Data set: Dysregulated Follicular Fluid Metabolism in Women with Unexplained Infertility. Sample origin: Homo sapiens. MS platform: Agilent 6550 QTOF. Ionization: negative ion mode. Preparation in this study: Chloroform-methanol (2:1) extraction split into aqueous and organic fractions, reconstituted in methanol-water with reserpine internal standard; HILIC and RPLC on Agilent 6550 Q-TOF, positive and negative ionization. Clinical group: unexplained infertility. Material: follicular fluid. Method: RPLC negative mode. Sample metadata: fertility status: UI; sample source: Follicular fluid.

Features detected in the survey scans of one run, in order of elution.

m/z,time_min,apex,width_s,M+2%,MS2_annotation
757.2946,6.08,2.1e4,39,-,
483.0622,6.08,7.6e3,86,78,
367.1524,6.12,2.5e6,56,-,
735.3130,6.12,2.2e4,40,-,
489.2352,6.29,1.6e4,22,-,
435.1383,6.29,1.1e4,65,-,
413.1937,6.29,6.3e3,62,-,
487.2972,6.33,4.3e4,13,33,
345.2003,6.33,1.3e4,31,-,
819.4821,6.33,9.1e3,12,-,
737.3262,6.44,1.5e4,58,-,
759.3078,6.44,1.4e4,58,-,
491.2456,6.44,6.9e3,28,-,
465.2413,6.59,3.7e4,32,6,
437.1347,6.64,9.9e3,58,34,
739.3395,6.64,7.9e3,46,19,
369.1673,6.68,1.2e6,61,5,
421.1480,6.68,6.4e4,31,31,
761.3214,6.68,6.6e3,52,23,
427.1186,6.76,5.1e4,87,35,
449.1652,6.76,1.8e4,39,35,
431.1755,6.76,1.4e4,31,-,
185.8703,6.76,8.9e3,209,-,
319.2215,6.82,4.2e4,57,4,
600.3800,6.82,1.7e4,15,-,
391.2054,6.86,1.7e4,76,10,
223.8417,7.02,6.6e3,238,-,
495.3217,7.27,1.7e4,37,-,
447.1245,7.27,8.0e3,46,-,
485.2933,7.33,8.5e4,32,29,
977.4311,7.33,1.1e4,28,22,
643.2338,7.41,1.5e5,31,33,
607.2563,7.41,2.3e4,31,10,
653.2612,7.41,1.7e4,31,10,C36H40F3N2O4S-
427.2086,7.41,1.1e4,69,-,
975.4171,7.41,7.5e3,31,-,
496.2962,7.48,1.9e4,35,-,
556.3149,7.48,1.4e4,35,-,
351.2107,7.48,9.7e3,53,-,
469.2921,7.48,9.3e3,90,33,
546.2876,7.54,3.2e4,35,30,
448.2995,7.63,1.3e5,31,5,
483.2802,7.63,1.3e5,37,-,
481.2708,7.63,5.1e4,37,-,
415.2772,7.63,1.6e4,37,-,
493.3073,7.63,1.1e4,40,-,
506.2563,7.63,1.1e4,31,36,
397.1967,7.69,3.2e4,53,-,
395.1828,7.94,9.3e4,48,-,
399.2107,7.94,9.4e3,48,-,
443.2720,8.01,2.0e4,34,-,
449.2464,8.01,1.9e4,30,-,
284.2167,8.01,1.3e4,34,-,
447.3018,8.01,9.3e3,51,-,
293.2056,8.09,2.3e4,34,-,
391.2775,8.09,2.0e4,34,-,
437.2821,8.09,9.6e3,34,-,
560.2200,8.09,7.4e3,30,-,
502.2649,8.15,2.1e5,25,29,
512.2913,8.15,1.1e5,33,5,
450.2532,8.15,1.6e4,33,-,
474.2544,8.22,1.8e4,30,-,
552.2788,8.27,6.7e4,24,-,
498.2553,8.27,1.5e4,26,-,
253.2114,8.27,9.3e3,28,-,
528.2805,8.34,3.0e5,18,-,
478.2864,8.34,2.5e5,24,-,
538.3075,8.34,2.2e5,24,-,
576.2776,8.34,6.2e4,20,-,
562.3062,8.34,4.7e4,28,-,
586.3054,8.34,4.6e4,24,-,
969.5791,8.34,1.4e4,14,-,
534.2277,8.34,6.9e3,24,-,
265.1425,8.39,1.1e5,35,5,
526.2946,8.39,5.9e4,31,-,
466.2860,8.39,4.6e4,27,-,
516.2782,8.39,4.4e4,23,34,
467.2863,8.39,2.4e4,31,-,
993.5811,8.39,1.2e4,20,-,
612.2496,8.39,1.1e4,17,67,
431.3097,8.44,7.7e4,27,5,
295.2217,8.44,1.4e4,43,-,
886.4779,8.44,1.1e4,24,-,
487.3170,8.44,9.5e3,27,-,
622.2786,8.44,9.5e3,20,36,
888.4911,8.44,9.0e3,27,-,
429.2922,8.44,8.8e3,27,-,
784.4681,8.44,6.9e3,24,-,
554.2950,8.49,9.6e5,26,35,
476.2717,8.49,3.4e5,27,-,
995.5975,8.49,5.5e4,23,18,
632.3080,8.49,6.9e3,27,-,
564.3238,8.56,1.2e6,30,-,
504.3032,8.56,8.5e5,30,-,
500.2715,8.56,2.5e5,30,-,
578.2939,8.56,2.5e5,26,32,
397.2685,8.56,1.2e4,30,-,
588.3235,8.61,3.3e5,30,-,
297.1476,8.61,4.0e4,44,5,
602.2938,8.61,3.3e4,34,-,
